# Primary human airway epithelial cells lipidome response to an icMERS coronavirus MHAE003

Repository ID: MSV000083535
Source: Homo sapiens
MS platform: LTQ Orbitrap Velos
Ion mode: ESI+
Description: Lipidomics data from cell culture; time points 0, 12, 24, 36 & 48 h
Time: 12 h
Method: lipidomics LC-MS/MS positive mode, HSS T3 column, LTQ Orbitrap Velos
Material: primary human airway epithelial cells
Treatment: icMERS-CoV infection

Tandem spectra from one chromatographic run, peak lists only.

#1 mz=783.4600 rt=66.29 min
peak_mz,Int.
766.6761,100
766.0187,32
765.2170,21
764.4137,7
726.7794,8
723.7050,7
406.7061,15
342.0635,18
341.1050,19
340.0582,28

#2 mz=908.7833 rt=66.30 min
peak_mz,Int.
891.1335,100
890.0525,28
874.0212,31
858.0146,34
849.9447,11
796.9283,10
591.6818,11
525.7188,30
524.8545,91
210.2299,40

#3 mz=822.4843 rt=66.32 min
peak_mz,Int.
804.9893,100
804.0007,56
790.9873,15
779.9135,12
766.9369,20
764.9679,15
762.9114,16
681.8677,12
548.7039,14
522.7161,14

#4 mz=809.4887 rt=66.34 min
peak_mz,Int.
792.0118,100
791.1263,43
767.0898,9
753.8705,78
752.9771,17
750.8683,25
711.9640,16
697.8420,33
524.8589,13
419.5135,12

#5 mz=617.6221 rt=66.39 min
peak_mz,Int.
617.6288,100
599.6151,10
151.1481,14
137.1325,19
123.1169,28
113.0599,12
111.1170,11
109.1013,30
97.1013,14
95.0856,23

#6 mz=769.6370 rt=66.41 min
peak_mz,Int.
753.0149,11
752.0167,100
750.9557,37
713.8228,12
712.7833,16
711.8860,17
709.9333,8
652.8999,11
628.8367,10
624.8331,10

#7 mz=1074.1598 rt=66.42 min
peak_mz,Int.
551.5953,100
550.5920,100
525.5803,89
524.5764,97
445.3188,3
296.3312,4
294.3164,2
268.3004,2

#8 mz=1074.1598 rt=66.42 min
peak_mz,Int.
551.7481,64
550.7542,100
550.0902,3
525.7228,53
524.7628,87

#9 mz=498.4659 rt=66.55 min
peak_mz,Int.
482.6784,14
480.6828,63
479.7331,64
409.4981,13
408.6761,100
297.6843,16

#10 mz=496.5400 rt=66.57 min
peak_mz,Int.
478.7137,100
440.5355,18
339.3684,8
215.2603,20
201.2283,17
187.2192,10

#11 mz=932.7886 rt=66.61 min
peak_mz,Int.
852.4906,5
803.6096,5
688.5782,5
608.6568,7
510.3119,5
489.0870,5
313.3572,5
184.0733,100
180.9249,5
171.9249,5

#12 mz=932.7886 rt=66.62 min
peak_mz,Int.
916.1769,19
915.1305,82
914.2659,33
897.9653,100
881.9763,78
880.1055,30
875.1447,13
615.6355,26
603.7172,22
577.7273,16

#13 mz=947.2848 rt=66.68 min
peak_mz,Int.
931.1465,39
930.1210,100
916.2485,9
913.3167,9
892.1023,12
889.9622,47
888.0149,13
872.1138,14
663.7135,12
550.7818,41

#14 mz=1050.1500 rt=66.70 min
peak_mz,Int.
526.5835,48
525.5802,100
524.5765,48
473.3501,3
445.3189,10

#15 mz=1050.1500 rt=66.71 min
peak_mz,Int.
527.3477,3
526.7001,43
525.7516,100
524.7828,59
445.4848,5

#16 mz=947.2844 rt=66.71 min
peak_mz,Int.
930.1273,60
929.0919,100
912.2467,17
911.0177,14
901.2161,12
891.9720,11
890.1030,13
889.0867,22
884.1558,11
871.1898,15

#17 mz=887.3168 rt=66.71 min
peak_mz,Int.
868.8801,10
615.2596,6
430.3613,6
260.1170,6
221.9056,6
212.9683,6
185.0772,11
184.0731,100
109.1020,6
95.0842,5

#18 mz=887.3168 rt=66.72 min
peak_mz,Int.
870.0637,58
869.0720,100
856.0402,8
851.0620,8
831.0027,8
830.0717,10
829.1630,13
828.0576,19
827.0073,15
799.8313,9

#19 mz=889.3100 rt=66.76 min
peak_mz,Int.
872.1198,88
871.0408,100
844.0659,14
834.0033,10
831.1328,31
830.1940,14
829.0320,14
802.0449,12
615.6980,10
591.7134,11

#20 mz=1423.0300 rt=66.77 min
peak_mz,Int.
876.8007,32
850.6935,77
849.8041,46
848.7046,93
847.5974,100
822.7653,39
821.6005,40
576.7466,45
575.7103,32
573.7543,30

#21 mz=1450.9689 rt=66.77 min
peak_mz,Int.
878.7405,6
877.7722,98
876.8507,18
875.7952,10
850.7388,17
849.7535,100
848.9133,8
603.7599,36
576.7606,6
575.7306,36

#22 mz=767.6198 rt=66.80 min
peak_mz,Int.
750.9431,17
749.9823,100
749.0558,40
711.8232,79
710.8828,14
709.8911,14
693.9513,11
651.0178,15
636.8667,13
513.5866,12

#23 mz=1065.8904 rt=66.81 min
peak_mz,Int.
1034.0963,100
1017.1102,4
994.1648,13
825.8616,8
561.6793,23
539.7795,4
505.4929,60
473.4880,10
456.4546,4
433.4675,6

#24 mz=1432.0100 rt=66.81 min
peak_mz,Int.
1414.6223,100
1413.4727,28
1319.5293,23
1242.8521,18
1173.5798,20
1071.3219,18
855.8198,27
829.8623,35
827.9652,22
539.5731,18

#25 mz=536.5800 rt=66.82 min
peak_mz,Int.
519.8395,12
519.0663,100
517.8486,7
503.2910,18
281.1949,11

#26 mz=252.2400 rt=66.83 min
peak_mz,Int.
154.0876,3
153.1575,100
140.1864,62
138.9049,6
138.1354,70
113.1378,9

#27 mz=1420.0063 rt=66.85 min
peak_mz,Int.
1403.6422,46
1402.7812,100
1363.8276,59
1127.0653,37
1065.4568,50
983.3027,36
857.5455,52
854.6849,95
846.7161,60
832.9464,46

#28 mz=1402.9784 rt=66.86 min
peak_mz,Int.
1386.5831,74
1385.9716,100
1367.6184,74
1244.3551,60
1228.4952,48
1092.9879,52
818.8729,64
801.1627,50
799.8384,55
762.3444,48

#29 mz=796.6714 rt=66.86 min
peak_mz,Int.
792.0393,12
778.7145,95
721.9004,13
653.5189,14
614.1514,12
558.5952,12
446.7569,12
230.8841,13
184.0733,100
149.0600,14

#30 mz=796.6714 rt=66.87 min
peak_mz,Int.
780.0659,18
779.0245,100
778.0995,18
763.7222,18
751.6602,18
740.9545,12
737.9224,9
709.9156,11
655.8497,16
475.4474,9

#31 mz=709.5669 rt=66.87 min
peak_mz,Int.
654.5094,100
653.5052,80
598.4463,84
597.4432,84
542.3839,25
541.3799,30
485.3158,2
352.3945,2
127.0753,6

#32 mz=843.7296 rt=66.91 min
peak_mz,Int.
826.9333,3
825.9943,44
825.1331,5
658.9403,9
184.1440,100

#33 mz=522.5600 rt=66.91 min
peak_mz,Int.
504.6996,100

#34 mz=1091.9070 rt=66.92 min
peak_mz,Int.
1060.1259,100
1020.0863,14
825.8771,9
587.7170,26
567.7941,5
539.7751,5
505.4976,52
488.5341,11
487.5426,14
473.4699,9

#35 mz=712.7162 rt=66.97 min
peak_mz,Int.
695.8221,16
694.8669,65
693.8795,45
656.7280,64
655.7535,100
654.8529,68
653.8777,30
581.8127,19
580.8311,16
468.5676,7

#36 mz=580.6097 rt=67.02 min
peak_mz,Int.
563.7822,25
562.8382,100
561.8128,21
545.8616,5
520.8171,5
519.7693,23
481.7325,6

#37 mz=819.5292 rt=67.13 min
peak_mz,Int.
802.8064,34
802.0652,52
801.0103,52
763.6669,11
762.0602,9
634.9287,18
634.0660,14
445.6561,100
322.2604,24
184.1834,10

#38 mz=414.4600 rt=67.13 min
peak_mz,Int.
414.4578,100
369.4272,4
302.3325,25
301.3293,92
300.3259,34
286.3383,6
285.3343,32
284.3265,34
283.3190,76
282.3155,27

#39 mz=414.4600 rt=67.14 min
peak_mz,Int.
369.6485,8
302.5607,11
301.5186,100
300.5306,40
286.5623,3
285.5263,37
284.5235,62
283.5222,97
282.5329,34

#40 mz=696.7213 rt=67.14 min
peak_mz,Int.
696.7239,11
679.7178,7
678.7131,7
483.4964,8
482.4928,12
469.4808,57
468.4776,100
422.4720,13
353.3968,10
352.3937,26

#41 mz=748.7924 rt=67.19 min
peak_mz,Int.
748.7966,77
730.7971,4
701.7398,8
692.6214,3
185.0765,7
184.0732,100
171.1484,4
154.1592,3
123.1169,4
98.0964,6

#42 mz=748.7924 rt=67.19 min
peak_mz,Int.
731.9233,42
730.9531,81
730.0461,7
713.9011,7
701.9696,100
700.9651,12
692.8145,11
690.8936,13
607.8110,13
184.1561,14

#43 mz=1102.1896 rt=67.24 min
peak_mz,Int.
564.6070,42
552.6062,100
551.5945,14
550.5923,91
543.4276,12
538.5897,30
515.4024,19
501.3832,40
473.3489,25
445.3183,19

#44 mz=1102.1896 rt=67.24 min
peak_mz,Int.
1084.2174,9
578.8522,10
564.7852,37
552.7819,95
551.7444,16
550.7563,100
541.5306,7
538.7678,33
515.5209,6
501.4980,13

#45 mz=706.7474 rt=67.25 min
peak_mz,Int.
706.7446,51
398.4011,4
385.2390,3
185.0775,3
184.0733,100
124.9997,3
111.1172,2
109.1012,3
97.1013,3
95.0855,3

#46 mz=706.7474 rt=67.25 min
peak_mz,Int.
689.9043,33
688.9156,100
687.9344,32
671.8899,6
670.9379,6
649.8440,5
648.8510,21
646.9058,5
580.6644,6
184.1172,18

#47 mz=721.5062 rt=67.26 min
peak_mz,Int.
702.7537,3
356.3885,4
267.2700,3
259.1322,3
185.0764,8
184.0732,100
123.1157,3
109.1014,4
97.1013,3
95.0858,3

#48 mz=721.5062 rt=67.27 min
peak_mz,Int.
704.8608,34
703.9034,100
702.9312,99
686.8594,9
685.8636,10
665.8219,16
663.9501,11
662.9259,21
620.9334,10
184.1390,33

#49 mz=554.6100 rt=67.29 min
peak_mz,Int.
554.6154,100
536.6055,7
535.6017,19
301.3300,4
300.3266,4
298.3384,6
297.3352,40
296.3318,31
283.3196,2

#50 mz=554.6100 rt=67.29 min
peak_mz,Int.
537.0184,5
535.9807,100
298.1859,2

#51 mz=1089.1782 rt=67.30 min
peak_mz,Int.
553.6108,27
552.6077,100
551.5950,2
539.5952,29
538.5919,99
534.5974,2
520.5807,2
487.3657,3
296.3313,6
282.3157,3

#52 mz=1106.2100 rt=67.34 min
peak_mz,Int.
554.6138,50
553.6108,100
552.6077,52
296.3309,3

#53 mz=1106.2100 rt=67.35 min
peak_mz,Int.
555.6112,2
554.7689,48
553.8413,100
552.9198,54

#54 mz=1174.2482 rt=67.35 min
peak_mz,Int.
1081.4082,5
930.4789,5
622.7027,27
622.6316,40
552.6071,100
368.2847,5
323.3306,82
267.2681,85
215.9910,4
166.8841,4

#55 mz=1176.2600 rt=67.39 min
peak_mz,Int.
624.8583,71
623.8689,100
622.8867,41
554.8071,7
553.8173,16
552.8115,20

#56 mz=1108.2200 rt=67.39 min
peak_mz,Int.
556.6191,18
555.6172,68
554.6138,100
553.6106,66
552.6076,17
536.6013,2
297.3345,5

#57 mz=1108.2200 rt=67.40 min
peak_mz,Int.
556.8195,17
555.8176,67
554.8420,100
553.8748,66
552.8551,16

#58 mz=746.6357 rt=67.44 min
peak_mz,Int.
729.8950,2
728.9628,15
727.9529,5
687.0170,2
605.6958,22
553.8237,2
552.8024,100
184.1095,8

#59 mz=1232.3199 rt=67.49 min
peak_mz,Int.
680.9666,100
679.9562,25
678.9862,12
552.8141,15

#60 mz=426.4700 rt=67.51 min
peak_mz,Int.
408.6790,64
407.6683,2
396.6683,3
392.6883,7
382.6757,100
380.9296,4
370.6740,11
340.6522,4
298.6912,10
273.1429,50
